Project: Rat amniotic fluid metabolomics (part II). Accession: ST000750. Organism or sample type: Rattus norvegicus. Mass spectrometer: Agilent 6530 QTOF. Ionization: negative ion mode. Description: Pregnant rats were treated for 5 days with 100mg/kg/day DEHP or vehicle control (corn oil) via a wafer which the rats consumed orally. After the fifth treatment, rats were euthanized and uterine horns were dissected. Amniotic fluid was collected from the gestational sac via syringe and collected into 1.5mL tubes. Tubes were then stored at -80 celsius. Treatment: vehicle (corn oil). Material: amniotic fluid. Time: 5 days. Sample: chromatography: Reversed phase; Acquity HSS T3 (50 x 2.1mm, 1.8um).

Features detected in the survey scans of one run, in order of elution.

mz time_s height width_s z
267.850 866 1.1e3 5 -
238.079 867 1.4e3 6 -
146.938 867 1.1e3 12 -
349.096 868 1.3e3 5 -
134.868 870 2.0e3 17 -
280.168 870 1.7e3 6 -
187.875 871 8.4e2 14 -
258.171 871 1.2e3 5 -
110.976 872 1.7e3 157 -
361.128 872 1.3e3 3 -
415.160 872 1.4e3 5 -
500.046 872 1.3e3 5 1
422.372 872 9.1e2 4 -
115.040 873 1.9e3 4 -
438.177 873 1.0e3 6 -
61.989 873 9.7e2 7 -
221.843 873 9.7e2 18 -
230.956 873 9.1e2 12 -
217.863 873 8.6e2 5 -
239.903 873 1.2e3 36 -
267.848 875 1.1e3 43 -
279.864 875 8.3e2 20 -
238.931 876 1.0e3 26 -
225.149 878 2.1e3 7 -
134.865 878 1.8e3 3 -
229.875 879 9.2e2 4 -
207.836 880 1.6e3 69 -
413.200 881 8.3e2 5 -
134.867 882 2.0e3 9 -
230.956 882 1.3e3 27 -
207.931 883 1.7e3 34 -
219.849 883 1.1e3 5 -
238.929 884 1.0e3 6 -
161.045 884 9.6e2 32 -
154.999 884 9.3e2 3 -
180.899 885 8.2e2 26 -
225.066 887 1.5e3 26 -
209.080 887 8.1e2 26 -
197.023 888 8.3e2 10 -
255.232 888 8.6e2 102 -
231.933 889 8.7e2 7 -
269.841 890 8.4e2 17 -
163.897 891 9.2e2 16 -
129.974 891 8.9e2 33 -
219.847 891 1.5e3 60 -
279.866 891 8.7e2 3 -
178.971 892 1.5e3 8 -
119.945 892 9.3e2 16 -
256.953 892 8.4e2 27 -
238.932 893 9.9e2 23 -
134.866 895 1.9e3 7 -
255.822 895 1.5e3 63 -
207.933 895 1.4e3 7 -
215.130 896 1.6e3 5 -
372.901 896 1.2e3 51 -
117.929 896 9.6e2 38 -
233.864 896 8.5e2 13 -
170.943 898 8.5e2 20 -
368.888 899 8.3e2 10 -
239.904 900 9.8e2 17 -
255.824 900 1.2e3 5 -
173.927 900 8.1e2 24 -
175.960 901 1.3e3 30 -
207.932 901 1.6e3 40 -
146.937 902 1.1e3 50 -
351.078 906 9.3e2 5 -
289.106 906 2.4e3 6 1
187.133 906 1.2e3 16 -
357.091 907 1.2e3 5 -
239.902 909 1.1e3 7 -
225.065 912 1.6e3 9 -
267.849 912 1.2e3 3 -
378.917 913 1.4e3 59 -
267.848 913 1.1e3 32 -
170.870 914 1.2e3 72 -
239.083 914 8.1e2 4 -
327.045 915 1.8e3 23 -
221.843 915 1.1e3 46 -
170.942 916 9.2e2 35 -
199.133 916 1.6e3 7 -
134.867 918 1.9e3 25 -
231.932 919 8.4e2 27 -
201.888 920 8.7e2 39 -
207.102 920 1.3e3 9 -
277.144 921 1.7e3 6 -
180.899 921 9.6e2 30 -
300.903 922 1.3e3 127 -
329.140 922 1.0e3 3 -
225.068 923 1.4e3 8 -
249.150 925 8.2e2 4 -
279.867 926 1.0e3 36 -
161.046 926 9.7e2 46 -
269.841 926 9.3e2 37 -
313.120 927 2.1e3 5 1
512.269 927 1.1e3 11 -
173.118 928 1.2e3 6 -
956.975 928 8.1e2 137 -
384.184 928 1.4e3 5 -
279.864 928 9.5e2 4 -
234.914 928 9.4e2 5 -
368.889 928 9.4e2 54 -
316.946 929 8.1e2 25 -
201.144 930 9.4e2 5 -
255.822 931 1.6e3 29 -
249.113 932 2.1e3 6 -
134.868 933 2.0e3 6 -
178.974 933 1.8e3 47 -
230.956 933 1.1e3 43 -
363.181 934 8.4e2 6 -
440.888 934 1.1e3 65 -
255.232 935 8.3e2 23 -
238.930 935 9.0e2 22 -
446.905 935 8.3e2 21 -
146.935 936 1.2e3 16 -
256.955 937 1.0e3 11 -
300.902 938 1.2e3 55 -
239.901 938 9.2e2 5 -
207.933 938 1.3e3 10 -
170.942 938 8.1e2 18 -
313.119 939 3.4e3 4 1
215.869 939 1.6e3 237 -
238.931 940 8.8e2 10 -
134.891 941 1.3e3 7 -
134.865 941 2.0e3 11 -
154.973 942 8.5e2 5 -
235.926 942 1.3e3 14 -
233.862 942 1.1e3 43 -
515.287 945 2.0e3 14 -
145.930 945 1.5e3 42 -
255.822 946 1.8e3 26 -
92.928 946 1.3e3 11 -
136.862 946 1.0e3 69 -
239.902 946 9.5e2 7 -
233.865 947 8.3e2 4 -
239.905 948 1.0e3 3 -
129.936 948 9.0e2 26 -
225.065 949 1.7e3 31 -
378.915 949 1.2e3 5 -
163.899 950 9.2e2 2 -
278.152 951 1.6e3 4 -
310.164 952 2.2e3 5 -
265.851 952 1.8e3 104 -
512.269 953 2.1e3 12 1
316.947 953 8.3e2 15 -
178.974 954 1.3e3 11 -
253.144 956 1.1e3 8 -
239.903 956 9.3e2 9 -
231.933 958 8.2e2 14 -
223.134 959 1.1e3 6 -
201.150 960 1.1e3 7 -
255.233 960 8.4e2 17 -
207.932 961 1.6e3 23 -
225.065 961 1.7e3 18 -
267.851 962 1.0e3 4 -
238.931 962 9.3e2 14 -
205.840 963 1.9e3 105 -
267.848 963 1.1e3 9 -
233.863 963 1.0e3 20 -
201.890 964 9.7e2 25 -
281.862 966 8.3e2 6 -
172.867 966 8.1e2 13 -
269.841 967 1.1e3 21 -
238.929 968 9.5e2 10 -
316.947 968 8.5e2 29 -
265.852 969 1.7e3 52 -
280.168 969 1.1e3 6 -
306.924 969 8.1e2 22 -
235.924 970 1.5e3 30 -
957.970 970 1.4e3 300 -
294.885 970 8.5e2 50 -
304.213 970 3.4e3 6 1
217.866 970 1.2e3 80 -
290.197 970 1.2e3 7 -
221.844 970 1.1e3 66 -
201.889 970 1.1e3 49 -
257.819 971 1.5e3 131 -
283.264 971 8.3e2 48 -
294.883 972 9.5e2 21 -
267.848 973 1.2e3 71 -
211.918 973 8.1e2 9 -
267.158 973 1.7e3 8 -
255.822 973 1.5e3 232 -
233.864 974 9.7e2 13 -
323.117 974 1.5e3 17 -
145.929 974 1.4e3 61 -
238.932 975 8.9e2 10 -
440.888 980 1.1e3 31 -
173.924 980 9.2e2 5 -
170.943 980 8.8e2 15 -
225.066 982 1.7e3 23 -
239.904 984 1.0e3 30 -
238.930 984 9.9e2 5 -
221.842 984 9.3e2 7 -
125.873 984 8.5e2 83 -
239.906 984 9.6e2 6 -
233.863 985 1.0e3 17 -
179.056 986 8.8e2 16 -
219.847 988 1.8e3 167 -
238.932 988 8.8e2 8 -
957.964 988 1.1e3 5 -
